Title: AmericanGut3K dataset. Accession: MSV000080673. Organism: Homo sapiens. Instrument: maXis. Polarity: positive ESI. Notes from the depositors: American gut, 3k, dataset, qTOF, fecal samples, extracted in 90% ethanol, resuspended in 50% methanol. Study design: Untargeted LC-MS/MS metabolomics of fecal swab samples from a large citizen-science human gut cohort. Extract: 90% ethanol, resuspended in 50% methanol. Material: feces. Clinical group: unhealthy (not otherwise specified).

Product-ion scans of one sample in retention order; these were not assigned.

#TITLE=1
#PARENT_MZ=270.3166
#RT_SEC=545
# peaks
85.101|100%
117.975|90%
169.195|95%
212.035|95%
212.114|80%
//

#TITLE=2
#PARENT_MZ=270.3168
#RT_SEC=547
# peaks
138.091|5%
198.070|5%
203.092|6%
230.138|7%
231.052|5%
270.318|100%
//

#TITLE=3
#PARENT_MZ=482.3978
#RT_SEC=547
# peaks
87.045|6%
98.983|7%
134.986|8%
157.964|8%
168.086|4%
177.087|5%
180.103|10%
190.020|5%
194.115|4%
205.847|4%
206.111|4%
220.134|3%
225.237|3%
226.214|5%
227.216|4%
228.230|3%
276.037|4%
284.157|3%
299.244|4%
299.306|3%
300.308|4%
396.971|7%
421.310|3%
479.334|4%
479.546|3%
480.383|3%
480.549|20%
482.401|100%
//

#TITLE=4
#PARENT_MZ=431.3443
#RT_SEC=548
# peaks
77.002|3%
85.101|4%
98.984|100%
113.131|5%
116.991|4%
119.085|4%
121.061|4%
133.102|5%
135.086|6%
151.016|4%
165.089|8%
167.071|13%
177.095|4%
184.891|3%
189.076|5%
191.106|4%
193.085|6%
203.105|4%
207.103|4%
219.132|3%
249.150|6%
267.163|5%
291.205|4%
298.108|4%
415.247|5%
428.296|4%
429.287|14%
429.371|5%
//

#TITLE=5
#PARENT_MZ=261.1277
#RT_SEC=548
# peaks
125.081|6%
191.078|6%
193.071|5%
214.165|6%
216.112|7%
230.123|8%
245.061|6%
261.130|100%
//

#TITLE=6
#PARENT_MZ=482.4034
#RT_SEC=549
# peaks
105.070|5%
116.997|6%
148.048|7%
168.037|8%
173.093|6%
180.098|5%
194.119|23%
206.099|5%
206.121|5%
243.039|9%
254.259|9%
267.173|13%
268.184|9%
311.089|5%
313.278|7%
363.187|11%
375.704|8%
421.244|10%
437.279|4%
440.842|6%
465.409|6%
466.412|5%
479.324|14%
479.401|4%
480.504|11%
480.551|25%
482.399|100%
//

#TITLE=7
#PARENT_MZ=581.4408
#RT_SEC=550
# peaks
101.063|2%
111.113|3%
113.127|2%
119.089|2%
147.123|2%
199.159|3%
226.164|2%
243.080|3%
255.184|2%
271.143|3%
280.244|3%
280.263|2%
281.245|3%
294.223|3%
299.316|4%
310.313|3%
312.291|2%
381.251|2%
498.288|2%
525.356|3%
537.296|3%
562.503|5%
578.531|3%
579.242|4%
579.291|3%
579.461|3%
579.548|8%
581.442|100%
//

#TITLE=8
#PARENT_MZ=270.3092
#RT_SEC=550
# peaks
85.091|49%
131.084|55%
152.007|43%
156.009|43%
156.078|74%
172.089|55%
185.123|64%
199.087|51%
211.041|36%
211.129|51%
228.236|43%
228.961|100%
230.107|49%
230.133|38%
//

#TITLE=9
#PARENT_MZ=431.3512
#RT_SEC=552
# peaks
85.102|8%
98.985|40%
109.102|8%
121.062|7%
125.060|7%
137.056|7%
139.077|10%
141.048|7%
145.094|5%
151.075|17%
161.051|5%
164.086|7%
165.050|6%
165.089|19%
167.072|47%
191.103|6%
192.076|6%
207.104|9%
261.150|6%
266.130|7%
291.192|6%
319.280|6%
320.234|8%
395.243|5%
429.277|15%
429.316|18%
429.379|5%
431.354|100%
//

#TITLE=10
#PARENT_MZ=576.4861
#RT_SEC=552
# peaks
87.045|6%
119.079|10%
211.043|12%
227.202|100%
237.105|6%
255.241|7%
262.200|8%
263.090|6%
279.242|7%
281.301|7%
310.295|7%
324.308|6%
375.203|6%
393.072|5%
399.227|10%
447.250|8%
477.229|8%
515.856|9%
527.353|6%
547.671|11%
555.507|7%
559.459|6%
573.441|12%
573.510|6%
573.566|7%
574.365|11%
574.467|10%
574.523|7%
//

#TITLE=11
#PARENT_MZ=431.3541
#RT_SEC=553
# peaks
83.084|10%
93.067|9%
98.983|100%
116.996|7%
143.109|8%
151.075|8%
165.059|19%
165.090|38%
166.093|13%
167.072|27%
179.066|8%
179.106|7%
203.108|12%
219.140|8%
221.119|7%
266.995|6%
270.845|6%
306.214|8%
310.334|15%
355.342|7%
359.294|7%
370.180|6%
382.358|11%
404.361|8%
413.331|7%
429.280|30%
429.370|20%
431.355|80%
//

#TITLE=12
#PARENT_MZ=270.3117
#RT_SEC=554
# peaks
85.100|6%
142.954|5%
167.034|5%
168.037|4%
185.126|5%
211.041|4%
212.018|7%
218.868|5%
228.128|5%
229.134|4%
244.123|3%
270.315|100%
//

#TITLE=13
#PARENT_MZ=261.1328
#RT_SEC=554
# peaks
84.082|3%
105.057|6%
131.046|4%
203.090|5%
261.130|100%
//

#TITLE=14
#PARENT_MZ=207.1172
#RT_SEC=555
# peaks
83.062|15%
124.087|42%
125.889|9%
147.093|12%
148.086|37%
149.073|10%
150.070|10%
151.173|8%
164.084|12%
165.114|100%
166.061|8%
166.095|86%
188.116|13%
//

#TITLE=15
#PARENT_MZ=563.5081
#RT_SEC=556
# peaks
111.113|3%
125.131|9%
137.130|5%
151.136|4%
161.133|4%
183.070|4%
184.887|4%
227.024|6%
230.892|4%
263.243|7%
281.294|18%
281.983|4%
282.245|3%
282.282|93%
283.280|29%
293.015|4%
299.307|21%
309.326|7%
310.309|100%
311.313|21%
327.343|22%
328.339|6%
400.763|3%
479.330|4%
519.451|4%
560.387|7%
561.329|16%
561.394|11%
//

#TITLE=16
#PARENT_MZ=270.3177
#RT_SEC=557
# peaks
85.104|6%
89.061|6%
111.114|5%
141.067|3%
148.089|5%
154.968|3%
189.116|4%
228.122|3%
230.138|13%
268.268|5%
270.315|100%
//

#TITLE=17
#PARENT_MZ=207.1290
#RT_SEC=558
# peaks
83.060|13%
124.082|17%
135.090|12%
148.090|76%
149.075|25%
150.063|42%
163.110|15%
164.085|15%
165.055|19%
165.095|16%
165.116|100%
166.099|36%
//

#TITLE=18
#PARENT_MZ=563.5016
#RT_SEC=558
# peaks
83.088|6%
126.065|6%
163.145|7%
168.045|6%
247.239|7%
281.240|6%
281.298|29%
282.215|6%
282.278|95%
283.280|23%
284.285|6%
299.298|19%
309.321|10%
310.058|7%
310.309|100%
311.311|10%
327.338|12%
328.344|9%
395.015|6%
435.364|7%
515.324|8%
559.881|7%
560.415|7%
560.520|15%
561.000|6%
561.330|24%
561.397|8%
561.523|9%
//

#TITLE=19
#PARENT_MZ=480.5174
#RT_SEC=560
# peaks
82.945|5%
98.982|5%
127.095|5%
139.113|5%
148.040|3%
152.070|4%
167.148|6%
195.155|5%
206.119|7%
218.968|3%
220.849|5%
225.140|4%
225.225|4%
263.150|4%
283.169|3%
283.818|4%
303.229|5%
315.219|5%
324.272|3%
354.180|6%
390.168|3%
426.339|3%
435.366|4%
438.265|3%
465.379|3%
467.360|3%
474.997|4%
480.520|100%
//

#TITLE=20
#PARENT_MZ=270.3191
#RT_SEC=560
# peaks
80.946|6%
85.099|6%
113.060|6%
113.128|6%
130.119|6%
139.046|10%
146.809|12%
156.016|6%
195.137|6%
216.081|6%
230.136|7%
239.148|5%
251.197|7%
252.230|5%
267.122|4%
270.315|100%
//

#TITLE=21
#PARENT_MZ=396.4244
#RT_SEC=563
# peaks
90.975|5%
123.107|5%
154.080|7%
172.158|9%
188.901|5%
200.195|6%
203.767|4%
226.953|18%
227.201|6%
228.227|4%
259.003|6%
350.300|5%
354.378|6%
378.841|10%
379.308|6%
394.224|7%
394.450|6%
396.422|100%
//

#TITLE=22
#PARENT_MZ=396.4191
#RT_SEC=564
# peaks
80.952|6%
97.063|4%
132.121|4%
169.034|4%
172.173|11%
214.222|9%
257.126|6%
264.205|4%
335.201|3%
341.030|4%
394.214|5%
396.423|100%
//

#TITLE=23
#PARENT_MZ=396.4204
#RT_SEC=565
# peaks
93.034|5%
169.050|6%
190.900|4%
232.065|6%
285.305|6%
316.192|6%
350.817|8%
355.982|4%
394.208|3%
396.422|100%
//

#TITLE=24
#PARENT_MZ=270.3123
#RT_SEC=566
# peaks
80.945|4%
81.009|7%
85.099|4%
89.108|7%
101.069|4%
112.060|6%
184.871|3%
213.150|4%
229.107|4%
231.128|3%
235.220|6%
270.316|100%
//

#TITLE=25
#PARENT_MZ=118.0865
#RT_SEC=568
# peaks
91.050|11%
118.085|100%
//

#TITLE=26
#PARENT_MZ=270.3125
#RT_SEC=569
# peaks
85.100|11%
86.101|5%
101.069|3%
121.099|2%
147.116|3%
191.143|2%
230.137|10%
270.315|100%
//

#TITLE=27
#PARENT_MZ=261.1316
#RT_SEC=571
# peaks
90.975|3%
126.031|4%
142.044|4%
143.086|5%
147.086|4%
204.912|4%
218.100|3%
220.148|3%
245.154|3%
250.050|6%
261.131|100%
//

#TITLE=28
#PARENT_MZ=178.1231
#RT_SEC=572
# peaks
78.032|7%
96.913|8%
119.048|28%
178.124|100%
//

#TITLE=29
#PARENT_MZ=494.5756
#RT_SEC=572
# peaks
90.976|44%
98.982|100%
104.008|32%
144.986|37%
158.966|53%
158.999|68%
185.085|42%
195.114|35%
200.146|56%
259.124|40%
329.001|33%
333.804|30%
386.057|44%
397.243|32%
425.740|32%
428.879|32%
431.234|32%
451.021|33%
453.342|42%
454.778|30%
456.357|35%
457.353|42%
466.891|40%
492.213|33%
492.299|61%
492.395|35%
492.456|77%
492.557|49%
//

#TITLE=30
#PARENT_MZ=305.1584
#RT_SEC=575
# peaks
80.947|4%
91.051|14%
149.080|5%
172.989|4%
190.008|3%
212.237|14%
213.242|3%
303.140|11%
305.158|100%
//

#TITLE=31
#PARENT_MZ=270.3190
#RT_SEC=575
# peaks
85.099|92%
101.069|24%
132.986|27%
134.070|23%
141.067|26%
185.065|31%
193.168|43%
211.046|32%
229.139|22%
230.140|100%
268.755|22%
//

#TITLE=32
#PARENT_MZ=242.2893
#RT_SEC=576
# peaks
86.063|94%
141.127|100%
179.058|55%
199.227|77%
200.079|71%
//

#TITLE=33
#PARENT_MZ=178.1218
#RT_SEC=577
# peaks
82.064|7%
109.047|6%
119.047|20%
121.088|11%
136.040|6%
136.097|8%
138.072|7%
139.084|11%
149.067|5%
151.070|7%
178.125|100%
//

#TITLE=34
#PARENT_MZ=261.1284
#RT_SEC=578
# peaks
90.974|11%
119.083|5%
149.092|5%
160.083|6%
164.106|4%
173.080|4%
176.078|4%
179.109|8%
189.139|5%
203.174|6%
218.131|5%
220.086|5%
261.131|100%
//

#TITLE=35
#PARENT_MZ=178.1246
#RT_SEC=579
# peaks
91.058|7%
110.097|4%
119.047|10%
137.091|3%
137.104|4%
138.101|6%
161.108|4%
178.122|100%
//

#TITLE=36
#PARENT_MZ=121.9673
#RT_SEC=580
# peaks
105.042|20%
107.076|25%
121.969|100%
//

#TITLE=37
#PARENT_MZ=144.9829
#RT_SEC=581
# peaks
100.112|6%
102.065|8%
104.047|12%
121.966|100%
122.966|7%
131.963|23%
144.980|87%
//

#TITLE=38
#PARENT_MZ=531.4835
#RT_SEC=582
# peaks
148.007|3%
159.091|3%
171.067|4%
192.024|4%
198.123|3%
226.949|7%
237.217|3%
247.975|4%
248.153|3%
250.063|3%
259.002|3%
304.979|4%
323.909|4%
327.031|3%
341.366|4%
344.036|3%
359.118|3%
384.911|3%
391.019|3%
396.969|3%
447.255|3%
473.323|3%
510.996|3%
514.314|3%
529.313|4%
529.366|6%
529.414|3%
531.487|100%
//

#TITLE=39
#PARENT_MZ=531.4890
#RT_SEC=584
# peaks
87.042|5%
97.104|4%
116.065|4%
142.160|5%
147.017|5%
170.034|3%
191.898|3%
226.930|4%
244.793|4%
296.987|4%
302.995|4%
362.914|3%
363.250|4%
366.919|3%
387.886|4%
397.865|3%
513.379|4%
528.978|3%
529.303|3%
529.373|8%
529.466|3%
531.485|100%
//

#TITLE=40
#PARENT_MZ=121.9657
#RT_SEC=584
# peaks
80.013|48%
96.054|31%
98.093|50%
105.068|25%
121.965|100%
//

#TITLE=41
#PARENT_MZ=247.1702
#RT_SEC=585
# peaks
80.946|7%
124.087|100%
125.092|9%
161.070|4%
162.993|5%
165.108|5%
185.054|5%
185.090|5%
189.112|4%
//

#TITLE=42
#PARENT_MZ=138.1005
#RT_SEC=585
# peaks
80.947|5%
81.068|7%
120.053|7%
138.104|100%
//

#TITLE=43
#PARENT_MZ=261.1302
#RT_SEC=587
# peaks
90.975|19%
125.072|6%
168.053|7%
192.141|4%
220.129|5%
225.149|4%
244.103|6%
261.130|100%
//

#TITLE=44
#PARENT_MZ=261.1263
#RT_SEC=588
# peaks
90.979|8%
128.025|3%
147.013|6%
197.107|3%
201.060|6%
202.106|5%
244.116|4%
245.137|7%
261.130|100%
//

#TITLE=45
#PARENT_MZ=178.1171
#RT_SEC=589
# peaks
91.050|22%
119.048|100%
134.068|34%
136.046|46%
136.101|37%
137.105|32%
137.118|34%
150.097|55%
//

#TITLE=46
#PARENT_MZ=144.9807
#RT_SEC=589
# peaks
84.075|2%
85.038|11%
104.047|6%
121.966|100%
122.969|3%
131.962|23%
133.964|3%
144.982|22%
//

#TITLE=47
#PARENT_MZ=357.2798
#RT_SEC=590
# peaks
121.062|14%
121.098|9%
124.088|6%
134.107|11%
135.117|19%
161.202|5%
163.109|6%
175.143|9%
195.141|6%
201.100|9%
201.163|8%
211.161|10%
216.126|7%
243.179|6%
244.941|8%
245.261|10%
247.177|6%
252.876|6%
253.143|7%
260.179|7%
275.202|6%
276.211|7%
280.108|6%
296.180|9%
355.172|7%
355.248|16%
355.403|6%
357.276|100%
//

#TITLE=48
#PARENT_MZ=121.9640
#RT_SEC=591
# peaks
83.060|20%
121.966|100%
//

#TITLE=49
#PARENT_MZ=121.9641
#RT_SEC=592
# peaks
95.060|20%
105.956|16%
106.064|21%
121.968|100%
//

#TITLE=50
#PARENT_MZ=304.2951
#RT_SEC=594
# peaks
82.026|26%
91.055|55%
92.057|15%
113.062|16%
151.012|20%
190.021|27%
194.978|14%
198.089|15%
212.236|100%
213.238|16%
215.119|14%
245.064|15%
272.108|32%
302.206|18%
302.306|20%
//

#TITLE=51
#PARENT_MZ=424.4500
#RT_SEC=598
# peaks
85.062|5%
90.976|5%
101.068|7%
107.084|5%
188.914|4%
190.903|12%
200.203|16%
215.109|4%
228.237|4%
254.046|5%
256.264|4%
257.273|5%
287.153|4%
290.947|4%
303.152|4%
357.927|6%
363.168|4%
422.114|3%
422.376|4%
424.447|100%
//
